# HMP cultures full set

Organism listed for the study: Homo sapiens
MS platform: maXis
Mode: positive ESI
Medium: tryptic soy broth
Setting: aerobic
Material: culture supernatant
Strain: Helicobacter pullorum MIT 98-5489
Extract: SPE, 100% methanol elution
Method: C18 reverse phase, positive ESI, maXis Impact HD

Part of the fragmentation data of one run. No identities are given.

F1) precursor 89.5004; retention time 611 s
-----
(77.9913 6.5%)
(85.9997 10.3%)
(86.9970 100.0%)
-----

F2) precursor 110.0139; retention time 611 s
-----
(77.9906 6.8%)
(85.9993 5.4%)
(86.9969 100.0%)
(95.0045 3.7%)
(96.0023 86.2%)
(97.0025 3.8%)
(99.0062 13.3%)
(105.0078 8.1%)
-----

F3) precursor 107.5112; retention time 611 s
-----
(77.9902 19.7%)
(85.9995 82.3%)
(86.9967 33.5%)
(88.9262 19.7%)
(89.9496 7.5%)
(93.0159 11.0%)
(95.0043 100.0%)
(96.0005 33.5%)
(104.0084 12.6%)
-----

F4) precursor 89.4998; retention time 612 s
-----
(77.9913 4.0%)
(85.9987 6.0%)
(86.9966 100.0%)
-----

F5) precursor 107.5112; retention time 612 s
-----
(76.9927 22.0%)
(77.0118 8.6%)
(83.0934 4.7%)
(84.0057 5.8%)
(86.0012 22.6%)
(86.9677 5.6%)
(86.9975 32.1%)
(87.9967 7.3%)
(88.9262 16.8%)
(93.0141 5.2%)
(94.0152 5.0%)
(95.0050 100.0%)
(96.0066 18.8%)
(98.9407 6.2%)
(104.0089 5.4%)
-----

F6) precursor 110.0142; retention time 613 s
-----
(77.9906 8.7%)
(85.9991 7.0%)
(86.9970 100.0%)
(95.0038 5.3%)
(96.0026 84.2%)
(97.0036 3.3%)
(99.0060 9.4%)
(105.0082 7.5%)
(110.0141 3.4%)
-----

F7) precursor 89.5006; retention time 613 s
-----
(77.9922 4.7%)
(79.0110 3.5%)
(85.9989 7.8%)
(86.9970 100.0%)
-----

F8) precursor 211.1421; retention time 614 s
-----
(84.9507 5.1%)
(116.0904 3.8%)
(118.9865 4.9%)
(120.9916 3.6%)
(138.1258 20.8%)
(143.9946 13.2%)
(148.9311 3.6%)
(153.9632 3.4%)
(154.0651 5.9%)
(156.0740 4.0%)
(156.8862 4.3%)
(160.9847 4.0%)
(167.1505 3.6%)
(171.9638 5.7%)
(183.9891 6.1%)
(185.9646 3.6%)
(197.9376 3.8%)
(201.8949 4.2%)
(208.8756 4.3%)
(211.1425 100.0%)
-----

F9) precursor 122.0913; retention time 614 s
-----
(81.9238 6.0%)
(88.0144 6.5%)
(90.9373 9.2%)
(99.9411 24.7%)
(100.9338 3.1%)
(103.0455 4.1%)
(105.0638 100.0%)
(106.0705 5.5%)
(108.9469 4.8%)
(113.9564 15.2%)
(114.9946 4.4%)
(115.9578 4.6%)
(117.9498 6.8%)
(118.9472 3.6%)
(122.0895 15.8%)
-----

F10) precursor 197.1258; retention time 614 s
-----
(117.9169 5.3%)
(118.9385 7.2%)
(119.9446 4.3%)
(131.9667 5.9%)
(143.9656 9.1%)
(147.9215 5.1%)
(149.9574 5.3%)
(150.9567 4.8%)
(151.1236 7.8%)
(153.1000 4.5%)
(154.9629 6.7%)
(156.9563 7.0%)
(168.9929 8.3%)
(169.1317 15.2%)
(172.9679 16.0%)
(177.9662 5.6%)
(178.9903 8.3%)
(179.0687 6.7%)
(188.9503 6.1%)
(190.9888 4.3%)
(194.8999 5.1%)
(197.1262 100.0%)
-----

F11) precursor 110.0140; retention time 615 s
-----
(77.9909 6.6%)
(85.9992 5.4%)
(86.9971 100.0%)
(96.0026 74.0%)
(97.0034 3.7%)
(98.0079 3.4%)
(99.0063 8.7%)
(105.0085 8.7%)
-----

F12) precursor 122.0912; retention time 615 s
-----
(79.0451 7.1%)
(80.9258 3.8%)
(88.0097 4.0%)
(90.9423 6.4%)
(97.9434 3.8%)
(99.9409 14.6%)
(104.0027 4.4%)
(105.0631 100.0%)
(106.0632 8.0%)
(108.9518 7.4%)
(112.0126 4.4%)
(113.9606 8.9%)
(115.9349 5.5%)
(117.9479 4.8%)
(118.9538 4.0%)
(122.0920 14.4%)
-----

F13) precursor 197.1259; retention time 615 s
-----
(86.9471 5.3%)
(96.9310 4.5%)
(100.0645 4.3%)
(101.9294 3.6%)
(102.9374 4.9%)
(124.1070 3.9%)
(126.9642 5.1%)
(138.9591 4.1%)
(140.9406 6.0%)
(141.1346 9.6%)
(149.9570 5.8%)
(150.9564 5.1%)
(151.0167 4.3%)
(154.0675 20.6%)
(154.9651 10.5%)
(155.9621 5.1%)
(160.9698 5.6%)
(169.1280 6.9%)
(172.9505 9.2%)
(172.9725 5.8%)
(173.9813 4.3%)
(197.1263 100.0%)
-----

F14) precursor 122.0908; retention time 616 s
-----
(79.0458 8.0%)
(98.9417 3.2%)
(99.9407 18.7%)
(100.9485 3.1%)
(103.0498 7.3%)
(105.0637 100.0%)
(106.0675 3.1%)
(107.9396 3.4%)
(109.9350 3.5%)
(113.9579 19.4%)
(117.9544 3.8%)
(119.0090 4.7%)
(122.0869 12.5%)
-----

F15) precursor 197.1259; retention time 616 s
-----
(106.9795 7.7%)
(112.9819 5.0%)
(113.9606 7.7%)
(116.9630 6.2%)
(118.9337 7.9%)
(119.9478 9.1%)
(120.0713 5.8%)
(131.9474 5.8%)
(137.0722 10.3%)
(140.9457 12.3%)
(142.9635 7.0%)
(146.0192 6.5%)
(150.9582 5.0%)
(153.9460 5.5%)
(154.0676 10.1%)
(157.9819 5.5%)
(169.1284 12.0%)
(169.9496 6.7%)
(172.9727 9.4%)
(183.9796 5.3%)
(192.9648 5.5%)
(197.1275 100.0%)
-----

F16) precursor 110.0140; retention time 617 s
-----
(77.9900 7.8%)
(85.9990 5.7%)
(86.9970 100.0%)
(87.9968 4.0%)
(95.0037 6.1%)
(96.0025 84.9%)
(97.0015 4.0%)
(99.0070 8.6%)
(99.9411 5.8%)
(105.0066 6.0%)
-----

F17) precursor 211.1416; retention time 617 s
-----
(84.9528 5.0%)
(86.0899 23.3%)
(87.0921 2.5%)
(90.9021 3.4%)
(114.0881 13.2%)
(131.9257 2.0%)
(149.9390 3.3%)
(154.0728 3.4%)
(162.0112 2.8%)
(165.0981 4.0%)
(166.9834 4.0%)
(167.0056 3.4%)
(176.9497 2.8%)
(177.9782 2.8%)
(179.1243 3.1%)
(182.9957 3.1%)
(183.1451 3.1%)
(185.0185 1.9%)
(186.9239 4.0%)
(186.9647 7.6%)
(194.9604 3.1%)
(211.1416 100.0%)
-----

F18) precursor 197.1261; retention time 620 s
-----
(85.9372 3.7%)
(98.0525 11.4%)
(100.0662 8.2%)
(108.9509 6.6%)
(110.0659 4.1%)
(117.9313 3.7%)
(124.1065 8.0%)
(125.1069 5.7%)
(131.9380 3.6%)
(131.9759 3.9%)
(137.0353 3.6%)
(141.1337 4.3%)
(143.9614 5.0%)
(154.0695 24.2%)
(155.0770 3.7%)
(155.9690 4.1%)
(166.0810 5.2%)
(169.1274 12.1%)
(173.9780 3.4%)
(174.9747 7.5%)
(190.9896 4.6%)
(197.1260 100.0%)
-----

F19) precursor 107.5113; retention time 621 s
-----
(85.9993 100.0%)
(86.9973 61.5%)
(95.0050 29.8%)
(96.0029 47.1%)
(102.0191 33.6%)
-----

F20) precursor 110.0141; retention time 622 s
-----
(77.9913 5.1%)
(85.9988 4.8%)
(86.9970 100.0%)
(95.0054 9.5%)
(96.0025 73.8%)
(99.0053 12.8%)
(99.9411 4.2%)
(105.0083 9.0%)
(106.0105 4.4%)
-----

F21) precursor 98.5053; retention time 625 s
-----
(77.9931 8.2%)
(85.9989 7.5%)
(86.9961 53.4%)
(87.1038 9.2%)
(89.9576 5.6%)
(90.9427 26.3%)
(95.0070 6.5%)
(96.0032 100.0%)
(96.9998 6.3%)
-----

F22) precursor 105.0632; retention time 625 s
-----
(79.0447 17.3%)
(105.0627 100.0%)
-----

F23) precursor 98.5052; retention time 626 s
-----
(77.9933 23.8%)
(86.9965 100.0%)
(90.9393 7.9%)
(95.0062 19.3%)
(96.0024 60.4%)
(97.0036 11.9%)
-----

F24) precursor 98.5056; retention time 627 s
-----
(77.9879 10.7%)
(85.9986 7.0%)
(86.9968 100.0%)
(88.0164 4.3%)
(88.9440 3.9%)
(90.9815 5.0%)
(95.0060 5.5%)
(96.0033 82.1%)
-----

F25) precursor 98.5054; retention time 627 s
-----
(86.0004 13.1%)
(86.9166 5.1%)
(86.9969 100.0%)
(90.9385 4.9%)
(95.0067 22.5%)
(96.0014 93.4%)
(97.0033 7.3%)
-----

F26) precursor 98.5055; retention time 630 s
-----
(86.4986 10.4%)
(86.9978 100.0%)
(87.1711 8.7%)
(95.0015 7.5%)
(96.0013 23.9%)
(96.5015 15.5%)
(98.5052 38.8%)
-----

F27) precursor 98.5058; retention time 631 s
-----
(77.9937 8.9%)
(85.9983 7.7%)
(86.9973 89.1%)
(88.0157 4.8%)
(96.0024 100.0%)
(97.0026 5.8%)
-----

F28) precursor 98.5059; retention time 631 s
-----
(80.0088 12.7%)
(86.9977 100.0%)
(88.9451 9.6%)
(96.0016 35.0%)
-----

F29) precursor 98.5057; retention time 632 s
-----
(86.9971 100.0%)
(88.0162 12.0%)
(90.9385 8.2%)
(95.0070 16.4%)
(96.0032 39.0%)
(96.1200 13.0%)
-----

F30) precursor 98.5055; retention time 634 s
-----
(86.9970 100.0%)
(87.0608 4.4%)
(87.9967 9.1%)
(90.9405 9.1%)
(95.0058 23.2%)
(95.9820 5.7%)
(96.0022 36.2%)
-----

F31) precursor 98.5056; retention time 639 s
-----
(84.0105 8.6%)
(86.9976 100.0%)
(95.0034 9.8%)
(96.0044 46.7%)
(97.0028 9.8%)
-----

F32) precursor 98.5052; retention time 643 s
-----
(85.9991 23.9%)
(86.9966 100.0%)
(90.9398 10.1%)
(96.0025 86.7%)
-----

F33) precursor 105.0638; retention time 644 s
-----
(79.0473 15.6%)
(93.0152 4.7%)
(103.0479 10.8%)
(105.0635 100.0%)
-----

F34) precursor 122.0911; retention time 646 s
-----
(77.0312 4.6%)
(80.0481 7.4%)
(88.0155 6.0%)
(94.0596 8.1%)
(101.9057 3.7%)
(103.0501 10.9%)
(105.0640 100.0%)
(106.0690 13.6%)
(113.9593 4.4%)
(122.0916 27.2%)
-----

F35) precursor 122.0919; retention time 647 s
-----
(77.0368 3.4%)
(79.0483 4.6%)
(99.9416 3.2%)
(105.0260 4.3%)
(105.0630 100.0%)
(106.0679 13.6%)
(106.9973 4.8%)
(122.0912 13.8%)
-----

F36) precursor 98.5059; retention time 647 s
-----
(86.9947 100.0%)
(90.9361 8.8%)
(96.0037 35.2%)
-----

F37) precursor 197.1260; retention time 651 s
-----
(98.0554 2.4%)
(100.0681 2.7%)
(102.9644 3.2%)
(105.0322 3.5%)
(117.9390 3.2%)
(124.0588 1.9%)
(124.9924 2.7%)
(125.1049 1.9%)
(128.9448 2.4%)
(133.9435 2.1%)
(134.0273 2.4%)
(138.9475 1.8%)
(154.0699 16.1%)
(156.9726 2.2%)
(166.9783 2.5%)
(169.1258 7.5%)
(175.0024 2.9%)
(178.1098 3.9%)
(187.9534 2.8%)
(192.0164 3.2%)
(194.1116 2.8%)
(197.1247 100.0%)
-----

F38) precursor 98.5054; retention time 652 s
-----
(86.9954 49.7%)
(90.9377 5.6%)
(93.9989 9.5%)
(95.0067 11.6%)
(96.0024 100.0%)
-----

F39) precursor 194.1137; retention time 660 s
-----
(101.9762 12.6%)
(107.0401 9.9%)
(111.9629 8.7%)
(135.0439 11.9%)
(137.0905 8.3%)
(140.0267 16.2%)
(145.0238 9.5%)
(147.0891 11.5%)
(154.0070 11.1%)
(154.0504 11.1%)
(170.9716 8.3%)
(177.0844 9.9%)
(194.1174 100.0%)
-----

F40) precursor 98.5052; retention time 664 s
-----
(85.9972 11.1%)
(86.9953 65.3%)
(88.0176 18.7%)
(90.9398 22.7%)
(96.0027 100.0%)
-----

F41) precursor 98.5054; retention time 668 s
-----
(77.9920 7.4%)
(85.9978 12.4%)
(86.9971 91.3%)
(95.0012 6.7%)
(96.0017 100.0%)
-----

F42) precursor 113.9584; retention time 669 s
-----
(86.9984 7.1%)
(88.0130 12.7%)
(89.9362 6.7%)
(90.9396 100.0%)
(90.9990 12.4%)
(100.0208 8.5%)
(100.9353 23.0%)
(108.9535 33.6%)
(113.9586 99.7%)
-----

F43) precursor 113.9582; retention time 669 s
-----
(90.9411 63.6%)
(100.9378 34.8%)
(113.9573 100.0%)
-----

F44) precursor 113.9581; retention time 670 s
-----
(74.9231 5.9%)
(90.9398 54.2%)
(98.9992 9.7%)
(99.0153 10.4%)
(100.9366 14.6%)
(104.0102 16.7%)
(108.9541 22.2%)
(109.0899 12.5%)
(112.0311 5.9%)
(113.9582 100.0%)
-----

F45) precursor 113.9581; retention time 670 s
-----
(74.9314 7.4%)
(85.0579 5.1%)
(90.9398 100.0%)
(92.0200 12.2%)
(100.9376 15.8%)
(108.9563 5.8%)
(113.9579 55.0%)
-----

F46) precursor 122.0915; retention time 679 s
-----
(79.0451 7.0%)
(80.9188 5.5%)
(96.0474 5.3%)
(96.9950 5.3%)
(97.9858 4.2%)
(103.0430 5.1%)
(105.0278 5.9%)
(105.0635 100.0%)
(122.0932 35.7%)
-----

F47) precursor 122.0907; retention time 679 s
-----
(79.0443 12.3%)
(104.0549 3.2%)
(105.0634 100.0%)
(106.0630 6.0%)
(122.0896 12.3%)
-----

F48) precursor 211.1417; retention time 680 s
-----
(84.9492 1.6%)
(86.0894 14.7%)
(90.8951 1.5%)
(114.0825 4.9%)
(127.0778 4.2%)
(129.9271 2.2%)
(131.9260 4.2%)
(138.1232 5.9%)
(155.1453 3.6%)
(156.1466 2.4%)
(159.9479 1.8%)
(168.0903 2.4%)
(169.0025 2.2%)
(169.8947 2.9%)
(183.1453 1.7%)
(187.0688 2.4%)
(192.9942 2.5%)
(211.1410 100.0%)
-----

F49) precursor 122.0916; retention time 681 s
-----
(79.0446 14.4%)
(97.9855 4.4%)
(103.0113 3.1%)
(103.0452 3.9%)
(105.0401 4.6%)
(105.0639 100.0%)
(106.0686 4.8%)
(122.0911 19.9%)
-----

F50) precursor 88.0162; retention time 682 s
-----
(86.0002 100.0%)
-----

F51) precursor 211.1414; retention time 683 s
-----
(86.0877 22.7%)
(87.0946 5.0%)
(98.0528 10.7%)
(118.9155 3.6%)
(127.0837 6.1%)
(154.0659 6.6%)
(155.1502 8.8%)
(162.0077 4.7%)
(168.0232 4.7%)
(183.1465 12.0%)
(192.0991 3.2%)
(194.1195 4.1%)
(206.0347 3.2%)
(211.1419 100.0%)
-----

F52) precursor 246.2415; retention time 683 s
-----
(88.0675 6.1%)
(98.0570 10.1%)
(120.0697 17.5%)
(130.9966 5.4%)
(131.0438 7.1%)
(133.0287 10.8%)
(141.0612 8.1%)
(154.0689 14.1%)
(170.9800 6.7%)
(181.0155 8.4%)
(182.8395 6.4%)
(185.0350 4.7%)
(199.0819 9.8%)
(217.0069 6.7%)
(217.1278 7.7%)
(227.9455 5.4%)
(228.2260 9.4%)
(246.2397 100.0%)
-----

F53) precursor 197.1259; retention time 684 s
-----
(98.0563 7.9%)
(113.9554 1.5%)
(115.9527 1.5%)
(124.1111 2.7%)
(125.0542 2.3%)
(125.1096 2.0%)
(134.9232 1.2%)
(144.9692 3.3%)
(147.9345 2.3%)
(152.1003 2.8%)
(153.0588 4.7%)
(154.0651 2.3%)
(155.0722 1.7%)
(160.9866 2.0%)
(164.9797 2.2%)
(169.1300 23.6%)
(170.1400 3.9%)
(180.9697 1.9%)
(194.0775 3.4%)
(197.1255 100.0%)
-----

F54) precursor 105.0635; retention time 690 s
-----
(79.0491 8.5%)
(103.0521 16.8%)
(105.0632 100.0%)
-----

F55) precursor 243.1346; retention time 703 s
-----
(90.9371 5.6%)
(120.0725 7.6%)
(125.0927 7.1%)
(129.0623 7.1%)
(129.0992 6.1%)
(181.0926 4.7%)
(225.1565 7.6%)
(227.7805 4.2%)
(228.2356 4.4%)
(243.1339 100.0%)
-----

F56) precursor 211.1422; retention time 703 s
-----
(86.0890 13.5%)
(114.0694 4.4%)
(123.1139 5.6%)
(150.9244 6.4%)
(155.1497 15.9%)
(183.1429 15.4%)
(196.0879 4.6%)
(211.1412 100.0%)
-----

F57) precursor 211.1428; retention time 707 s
-----
(82.0588 8.9%)
(86.0894 16.6%)
(87.0365 6.3%)
(98.0519 5.7%)
(120.0942 5.7%)
(154.0687 10.3%)
(155.0665 5.2%)
(155.1565 14.6%)
(184.1478 5.4%)
(211.1407 100.0%)
-----

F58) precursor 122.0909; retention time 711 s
-----
(79.0448 19.8%)
(103.0473 7.1%)
(105.0645 100.0%)
(106.0682 10.4%)
(122.0910 51.2%)
-----

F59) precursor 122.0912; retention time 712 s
-----
(103.0463 10.3%)
(105.0640 100.0%)
(106.0660 20.3%)
(122.0885 10.8%)
-----

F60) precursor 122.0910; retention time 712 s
-----
(105.0645 100.0%)
(106.0508 5.5%)
(106.0675 13.7%)
(122.0919 30.2%)
-----
